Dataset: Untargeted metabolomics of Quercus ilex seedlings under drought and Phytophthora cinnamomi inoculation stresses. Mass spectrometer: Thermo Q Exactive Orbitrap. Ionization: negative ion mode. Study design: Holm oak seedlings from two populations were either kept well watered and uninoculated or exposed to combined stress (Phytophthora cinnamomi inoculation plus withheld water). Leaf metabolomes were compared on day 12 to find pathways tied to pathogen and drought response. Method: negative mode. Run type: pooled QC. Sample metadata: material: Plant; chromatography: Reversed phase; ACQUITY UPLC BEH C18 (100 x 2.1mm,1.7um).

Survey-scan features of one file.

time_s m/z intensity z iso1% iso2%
3 207.9309 5.9e6 - - -
4 235.9259 8.8e6 1 5 -
5 116.9283 1.6e7 - - -
5 241.8918 6.7e6 1 2 -
6 112.9854 3.2e8 - - -
6 96.9695 7.3e7 - - -
6 164.9568 1.1e7 - - -
6 78.9589 5.9e6 - - -
11 116.9283 1.7e7 - - -
13 78.9589 6.1e6 - - -
14 112.9854 3.2e8 1 2 -
14 96.9695 7.4e7 - - -
19 91.0036 6.7e6 - - -
19 112.9854 3.4e8 1 2 -
19 116.9283 1.7e7 - - -
20 96.9695 6.9e7 - - -
20 91.0036 8.3e6 - - -
20 78.9589 6.0e6 - - -
23 210.9499 1.4e7 - - -
24 114.9885 5.8e6 - - -
24 272.9589 2.7e8 1 26 27
24 158.9784 2.0e8 1 2 14
24 386.9392 5.4e7 - - -
24 288.9363 2.5e7 - - -
24 174.9559 2.4e7 1 3 -
24 159.9791 2.4e7 1 15 4
24 130.9835 1.8e7 1 2 14
24 244.9638 1.3e7 1 23 -
24 303.9116 1.2e7 - - -
24 340.9459 1.2e7 1 31 26
24 276.9535 4.9e6 - - -
25 178.9777 1.8e7 1 3 2
26 226.9659 3.5e7 - - -
26 206.9725 9.6e6 - - -
27 112.9855 1.9e8 1 2 -
27 180.9730 2.1e7 - - -
27 248.9603 1.7e7 - - -
27 173.1042 1.2e7 - - -
27 293.0488 4.7e7 - - -
27 96.9694 3.5e7 - - -
27 132.0300 3.4e7 - - -
27 96.9598 3.3e7 - - -
27 101.0241 7.5e6 1 14 -
28 215.0326 2.2e9 - - -
28 225.0614 1.3e8 1 8 2
28 207.0508 9.5e7 1 8 4
28 237.0612 9.4e7 - - -
28 209.0301 6.8e7 1 6 -
28 193.0350 4.7e7 1 7 -
28 89.0243 4.3e7 1 4 -
28 439.0863 3.1e7 - - -
28 423.0916 1.9e7 - - -
28 239.0770 1.6e7 - - -
28 143.0347 1.4e7 1 6 -
28 197.0219 1.1e7 - - -
28 277.0233 9.1e6 - - -
28 387.1138 8.7e6 - - -
28 213.0168 7.6e6 - - -
28 317.0543 6.2e6 - - -
28 78.9589 6.1e6 - - -
28 202.0374 6.0e6 - - -
28 253.0562 5.8e6 - - -
28 160.8419 5.6e6 - - -
28 218.0669 5.3e6 - - -
29 209.0665 4.7e8 1 7 2
29 371.1191 2.8e8 1 14 3
29 267.0719 1.9e8 - - -
29 379.1047 1.5e8 1 14 -
29 223.0456 1.0e8 1 7 2
29 365.0889 8.7e7 - - -
29 161.0454 5.6e7 - - -
29 135.0297 5.4e7 1 6 -
29 357.1034 5.3e7 1 10 -
29 168.9810 4.0e7 1 2 5
29 262.0565 3.5e7 - - -
29 113.0243 2.9e7 1 5 -
29 364.0926 2.4e7 - - -
29 101.0242 2.4e7 1 5 -
29 221.0299 2.2e7 - - -
29 242.0514 2.0e7 - - -
29 119.0348 2.0e7 1 5 -
29 327.0928 1.7e7 - - -
29 163.0610 1.5e7 - - -
29 439.0746 1.5e7 - - -
29 129.0192 1.5e7 - - -
29 87.0085 1.3e7 - - -
29 71.0137 1.1e7 - - -
29 131.0347 9.8e6 - - -
29 182.9965 9.8e6 - - -
29 423.0808 7.9e6 - - -
29 85.0291 6.4e6 - - -
29 395.0992 6.3e6 - - -
29 297.0823 5.3e6 - - -
29 151.0610 5.2e6 - - -
30 191.0559 3.3e9 1 7 -
30 383.1193 1.6e9 1 15 3
30 391.1050 5.1e8 1 15 3
30 179.0559 2.2e8 1 7 1
30 289.0328 1.9e8 1 8 1
30 390.1084 1.3e8 - - -
30 275.0169 2.0e7 - - -
30 82.9540 1.7e7 - - -
30 152.9861 8.1e6 - - -
30 84.9511 7.9e6 - - -
30 227.0323 7.0e6 - - -
30 277.0143 6.9e6 - - -
30 110.9756 6.8e6 - - -
30 369.1033 6.6e6 - - -
30 295.0666 5.9e6 - - -
30 96.9599 1.2e8 - - -
30 205.0350 6.1e7 - - -
30 349.0938 1.4e7 1 10 -
30 105.0191 1.2e7 - - -
30 177.0403 1.1e7 - - -
30 147.0297 8.5e6 - - -
30 111.0085 6.8e6 - - -
30 165.0766 6.7e6 - - -
30 482.0652 6.1e6 - - -
30 163.0246 5.7e6 - - -
30 85.0292 5.4e6 - - -
30 355.0304 5.2e6 1 10 -
30 341.1083 5.1e6 1 21 -
31 133.0141 6.3e8 1 4 1
31 333.0630 1.0e8 1 12 3
31 317.0637 5.0e7 1 11 3
31 115.0035 3.7e7 1 5 2
31 332.0666 2.7e7 - - -
31 149.0453 2.5e7 1 7 -
31 173.0089 2.2e7 - - -
31 203.0196 1.3e7 - - -
31 305.0486 1.2e7 1 18 -
31 325.0772 1.0e7 1 14 -
31 321.0629 5.9e6 - - -
31 134.8945 5.0e6 - - -
32 289.0234 6.6e7 1 7 5
32 98.9557 8.0e6 - - -
32 191.0198 4.5e8 1 7 1
32 125.0007 2.2e7 - - -
32 391.0689 2.0e7 - - -
32 111.0086 1.5e7 1 7 -
32 290.9812 1.2e7 1 10 -
34 113.9887 6.4e6 - - -
35 275.0216 2.1e7 1 8 -
35 230.9908 5.7e6 - - -
35 274.0250 5.6e6 - - -
35 128.0351 9.0e6 - - -
35 331.9473 6.1e6 1 19 -
35 173.0452 5.3e6 1 11 -
35 321.0822 5.1e6 1 14 -
35 289.0169 4.9e6 - - -
36 96.9695 4.8e7 - - -
36 219.0507 8.7e6 - - -
38 112.9855 5.4e8 1 2 -
38 481.0620 1.8e7 1 22 -
38 226.9783 1.5e7 1 5 -
39 96.9695 6.1e7 - - -
41 116.9284 1.0e7 - - -
42 78.9589 5.3e6 - - -
47 128.0352 5.0e7 1 6 -
47 251.0770 8.3e6 1 10 -
51 126.9358 5.8e6 - - -
51 96.9696 4.7e7 - - -
54 112.9855 2.9e8 - - -
55 117.0192 5.2e7 1 5 -
55 532.0489 1.0e7 2 59 -
57 253.0927 6.3e6 1 10 -
59 96.9695 5.9e7 - - -
62 550.0309 1.7e7 2 57 -
66 169.0141 8.4e7 1 7 -
66 686.0651 2.5e7 2 69 -
68 283.0069 8.7e6 1 11 -
68 647.2035 7.1e6 1 27 7
69 112.9855 2.9e8 - - -
69 133.0505 8.4e6 1 6 -
70 116.9284 9.9e6 - - -
70 783.0681 5.2e6 1 39 12
76 343.0667 2.5e7 1 15 3
76 116.9283 1.0e7 - - -
76 441.0440 6.6e6 1 16 4
77 112.9855 2.9e8 - - -
77 78.9589 5.0e6 - - -
80 466.0280 2.0e7 2 46 -
84 96.9695 6.2e7 - - -
84 116.9284 1.1e7 - - -
84 78.9589 5.0e6 - - -
87 112.9854 2.7e8 - - -
88 783.0681 7.9e6 1 40 11
94 112.9855 3.1e8 1 2 -
94 96.9695 6.2e7 - - -
96 116.9284 1.1e7 - - -
98 527.0643 1.1e7 2 53 -
101 305.0665 2.9e7 1 17 2
101 116.9283 1.1e7 - - -
102 343.0666 1.1e7 1 15 3
107 116.9283 1.2e7 - - -
111 112.9855 2.9e8 - - -
111 96.9695 6.3e7 - - -
111 593.1296 9.2e6 1 35 8
111 78.9589 5.2e6 - - -
118 116.9283 1.3e7 - - -
